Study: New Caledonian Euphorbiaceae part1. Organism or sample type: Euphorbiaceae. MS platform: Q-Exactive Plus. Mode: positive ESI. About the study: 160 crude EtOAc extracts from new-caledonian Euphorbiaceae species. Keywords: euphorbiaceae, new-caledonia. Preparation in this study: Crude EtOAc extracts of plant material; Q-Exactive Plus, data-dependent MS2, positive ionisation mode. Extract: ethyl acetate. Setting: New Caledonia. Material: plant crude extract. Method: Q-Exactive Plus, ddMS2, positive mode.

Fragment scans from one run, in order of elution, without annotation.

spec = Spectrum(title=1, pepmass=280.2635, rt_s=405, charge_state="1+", ms2=[(55.0549, 21), (57.0706, 19), (67.0548, 70), (69.0704, 47), (81.0703, 96), (83.0859, 39), (93.0702, 17), (95.0859, 100), (97.1015, 28), (109.1013, 58), (121.1013, 18), (123.1169, 25), (133.1012, 17), (245.2264, 20)])

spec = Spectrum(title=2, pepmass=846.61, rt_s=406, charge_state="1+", ms2=[(86.0967, 10), (226.1799, 18), (375.2610, 10), (392.2876, 14), (446.3344, 10), (492.3406, 33), (493.3396, 24), (517.3723, 19), (557.4406, 32), (558.4437, 15), (601.4299, 89), (602.4323, 52), (718.5085, 100), (719.5113, 71)])

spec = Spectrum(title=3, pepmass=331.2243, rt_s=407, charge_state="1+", ms2=[(57.0705, 9), (69.0703, 7), (71.0859, 6), (81.0704, 9), (93.0703, 7), (95.0860, 10), (107.0854, 7), (109.1016, 7), (119.0860, 6), (133.1003, 8), (175.8979, 5), (209.1175, 6), (308.8997, 8), (331.2240, 100)])

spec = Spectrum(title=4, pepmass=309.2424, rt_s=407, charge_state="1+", ms2=[(67.0548, 35), (71.0861, 100), (79.0547, 40), (81.0704, 51), (93.0703, 70), (95.0859, 38), (99.0807, 52), (107.0857, 37), (109.1015, 21), (121.1012, 40), (135.1168, 42), (151.1116, 32), (161.1323, 22), (179.1429, 83)])

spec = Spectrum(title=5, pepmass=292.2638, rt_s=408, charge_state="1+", ms2=[(57.0706, 83), (67.0548, 27), (68.0626, 57), (69.0705, 15), (79.0547, 9), (81.0704, 22), (93.0702, 9), (95.0858, 21), (100.0758, 9), (107.0859, 8), (109.1013, 14), (152.1070, 20), (167.1304, 100), (292.2631, 78)])

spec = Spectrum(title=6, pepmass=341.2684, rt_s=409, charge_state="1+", ms2=[(55.0548, 23), (67.0547, 32), (69.0705, 37), (81.0704, 66), (83.0859, 33), (93.0701, 28), (95.0859, 89), (97.1013, 30), (109.1010, 38), (121.1016, 49), (123.1169, 29), (135.1167, 32), (165.0911, 22), (341.2659, 100)])

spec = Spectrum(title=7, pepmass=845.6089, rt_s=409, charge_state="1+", ms2=[(226.1810, 8), (375.2632, 7), (392.2890, 12), (446.3357, 7), (492.3412, 33), (493.3398, 14), (517.3725, 9), (557.4395, 16), (601.4304, 64), (602.4335, 13), (619.4401, 8), (672.5003, 5), (718.5098, 100), (719.5120, 25)])

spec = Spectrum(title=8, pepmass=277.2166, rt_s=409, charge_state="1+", ms2=[(55.0549, 17), (57.0706, 18), (67.0548, 31), (69.0705, 25), (79.0547, 52), (81.0704, 47), (93.0703, 100), (95.0859, 40), (107.0858, 68), (119.0857, 20), (121.1013, 64), (133.1011, 17), (135.1168, 59), (149.1325, 23)])

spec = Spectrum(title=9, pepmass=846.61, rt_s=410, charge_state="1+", ms2=[(226.1802, 11), (375.2610, 10), (392.2884, 17), (446.3357, 11), (492.3408, 50), (493.3415, 31), (517.3729, 10), (557.4397, 17), (558.4434, 9), (601.4302, 69), (602.4332, 42), (718.5082, 100), (719.5120, 83), (720.5161, 11)])

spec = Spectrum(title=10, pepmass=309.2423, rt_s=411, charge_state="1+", ms2=[(67.0549, 68), (69.0705, 55), (71.0861, 36), (79.0548, 46), (81.0340, 49), (81.0704, 69), (93.0703, 66), (95.0495, 57), (95.0859, 42), (107.0859, 53), (109.1014, 34), (125.0963, 28), (133.1012, 38), (151.1117, 100)])

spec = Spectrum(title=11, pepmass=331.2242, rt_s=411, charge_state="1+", ms2=[(67.0548, 5), (69.0706, 5), (81.0702, 9), (93.0700, 4), (95.0855, 8), (107.0859, 4), (109.1014, 4), (147.1164, 7), (154.9829, 4), (220.8659, 4), (331.2246, 100)])

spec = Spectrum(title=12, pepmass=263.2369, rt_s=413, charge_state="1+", ms2=[(57.0705, 16), (67.0548, 74), (69.0704, 21), (81.0703, 100), (83.0859, 20), (93.0701, 21), (95.0858, 95), (107.0857, 17), (109.1013, 56), (121.1012, 22), (123.1168, 27), (133.1011, 18), (245.2261, 17), (263.2363, 22)])

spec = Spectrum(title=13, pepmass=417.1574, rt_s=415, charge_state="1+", ms2=[(57.0705, 1), (57.9354, 1), (69.0705, 1), (81.0703, 1), (98.0968, 25), (99.1002, 1), (153.9922, 1), (182.1541, 11), (236.0099, 4), (305.0686, 1), (320.0908, 3), (336.1687, 1), (400.1285, 1), (417.1568, 100)])

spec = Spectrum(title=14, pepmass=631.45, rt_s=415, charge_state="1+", ms2=[(195.0988, 10), (317.2092, 23), (318.2119, 10), (319.2245, 35), (320.2296, 5), (333.2026, 13), (334.2070, 13), (335.2190, 100), (336.2222, 23), (353.2291, 11), (612.4291, 12), (613.4446, 63), (614.4440, 11), (631.4589, 43)])

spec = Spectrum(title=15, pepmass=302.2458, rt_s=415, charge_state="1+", ms2=[(57.0706, 51), (62.0608, 88), (69.0703, 54), (69.9783, 43), (81.0702, 64), (95.0862, 98), (131.0194, 49), (269.8970, 65), (302.2418, 100)])

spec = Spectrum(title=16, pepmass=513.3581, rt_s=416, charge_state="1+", ms2=[(95.0861, 22), (107.0859, 21), (109.1014, 17), (119.0858, 26), (121.1015, 20), (133.1014, 15), (135.1171, 29), (175.1482, 100), (189.1638, 46), (191.1795, 28), (195.1381, 25), (203.1432, 15), (203.1794, 17), (513.3555, 18)])

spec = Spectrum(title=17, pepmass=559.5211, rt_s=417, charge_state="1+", ms2=[(57.0707, 5), (69.0704, 2), (95.0861, 3), (280.2641, 100), (281.2673, 32)])

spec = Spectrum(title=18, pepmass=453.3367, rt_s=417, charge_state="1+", ms2=[(93.0703, 18), (95.0860, 34), (107.0859, 22), (109.1015, 18), (119.0857, 58), (121.1013, 29), (133.1013, 16), (135.1169, 31), (147.1169, 18), (161.1325, 17), (175.1481, 72), (189.1638, 100), (191.1794, 34), (203.1796, 19)])

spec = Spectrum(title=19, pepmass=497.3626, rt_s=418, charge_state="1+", ms2=[(81.0704, 29), (95.0860, 55), (107.0858, 31), (109.1015, 40), (119.0857, 38), (121.1013, 34), (133.1011, 29), (135.1169, 33), (145.1010, 23), (159.1167, 39), (187.1480, 27), (191.1795, 49), (201.1638, 100), (497.3625, 31)])

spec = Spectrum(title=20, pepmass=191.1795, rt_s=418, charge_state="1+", ms2=[(55.0549, 6), (69.0705, 24), (81.0704, 10), (83.0861, 13), (93.0703, 18), (95.0859, 61), (97.1015, 9), (107.0858, 33), (109.1015, 31), (121.1014, 69), (123.1170, 6), (135.1169, 58), (149.1325, 15), (191.1794, 100)])

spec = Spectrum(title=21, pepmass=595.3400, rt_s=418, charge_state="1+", ms2=[(63.9530, 17), (261.0778, 16), (262.0855, 27), (280.0966, 24), (294.0760, 50), (449.2348, 27), (450.2421, 18), (451.2499, 25), (465.2667, 65), (467.2829, 100), (468.2870, 16), (491.2572, 17), (511.2710, 15), (531.2976, 31)])

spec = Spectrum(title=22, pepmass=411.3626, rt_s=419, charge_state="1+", ms2=[(81.0704, 43), (93.0703, 29), (95.0859, 100), (107.0859, 69), (109.1014, 52), (121.1014, 62), (135.1169, 40), (149.1325, 60), (161.1325, 31), (163.1481, 99), (175.1481, 31), (177.1639, 34), (189.1639, 51), (203.1794, 39)])

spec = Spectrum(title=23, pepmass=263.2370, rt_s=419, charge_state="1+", ms2=[(67.0549, 75), (69.0705, 25), (81.0704, 100), (83.0861, 20), (93.0703, 24), (95.0859, 100), (107.0858, 16), (109.1014, 58), (121.1013, 22), (123.1170, 26), (133.1012, 19), (147.1168, 15), (245.2265, 17), (263.2368, 20)])

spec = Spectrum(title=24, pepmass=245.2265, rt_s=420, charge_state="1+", ms2=[(67.0548, 38), (81.0704, 59), (91.0546, 35), (93.0702, 47), (95.0859, 67), (107.0858, 46), (119.0857, 42), (121.1013, 66), (133.1012, 79), (147.1167, 58), (161.1324, 82), (163.1480, 48), (175.1481, 54), (245.2262, 100)])

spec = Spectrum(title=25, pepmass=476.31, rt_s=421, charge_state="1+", ms2=[(63.9641, 6), (63.9678, 2), (81.0705, 3), (93.0702, 3), (95.0859, 4), (107.0859, 3), (109.1014, 3), (117.0337, 3), (119.0858, 2), (145.0285, 44), (146.0318, 6), (177.0547, 100), (178.0581, 16), (197.1173, 12)])

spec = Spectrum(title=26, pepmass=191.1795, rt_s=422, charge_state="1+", ms2=[(55.0550, 7), (69.0705, 25), (81.0704, 11), (83.0860, 18), (93.0703, 22), (95.0859, 72), (97.1014, 12), (107.0858, 40), (109.1015, 35), (121.1014, 76), (123.1171, 7), (135.1169, 64), (149.1324, 16), (191.1794, 100)])

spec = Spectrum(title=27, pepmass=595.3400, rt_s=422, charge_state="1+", ms2=[(245.0464, 13), (261.0782, 17), (262.0855, 29), (280.0964, 19), (281.1046, 16), (294.0758, 50), (432.1959, 11), (449.2347, 77), (450.2404, 19), (451.2507, 27), (463.2512, 12), (465.2675, 41), (467.2822, 100), (468.2855, 14)])

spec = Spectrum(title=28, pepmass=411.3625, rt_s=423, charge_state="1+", ms2=[(81.0703, 37), (95.0858, 100), (107.0857, 62), (109.1013, 48), (119.0856, 26), (121.1012, 61), (135.1167, 36), (149.1323, 50), (161.1322, 27), (163.1479, 87), (175.1480, 27), (177.1637, 27), (189.1635, 43), (203.1792, 34)])

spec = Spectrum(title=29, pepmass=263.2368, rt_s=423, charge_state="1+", ms2=[(67.0548, 75), (69.0704, 24), (79.0547, 17), (81.0703, 100), (83.0859, 18), (93.0702, 28), (95.0858, 98), (107.0857, 21), (109.1013, 56), (121.1012, 27), (123.1168, 27), (133.1012, 20), (135.1168, 18), (263.2368, 18)])

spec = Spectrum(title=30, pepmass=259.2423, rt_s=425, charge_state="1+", ms2=[(67.0548, 36), (69.0705, 32), (81.0703, 79), (93.0704, 42), (95.0859, 99), (105.0702, 34), (107.0857, 66), (109.1014, 79), (121.1011, 43), (123.1169, 35), (135.1168, 69), (149.1325, 100), (163.1479, 56), (259.2411, 36)])
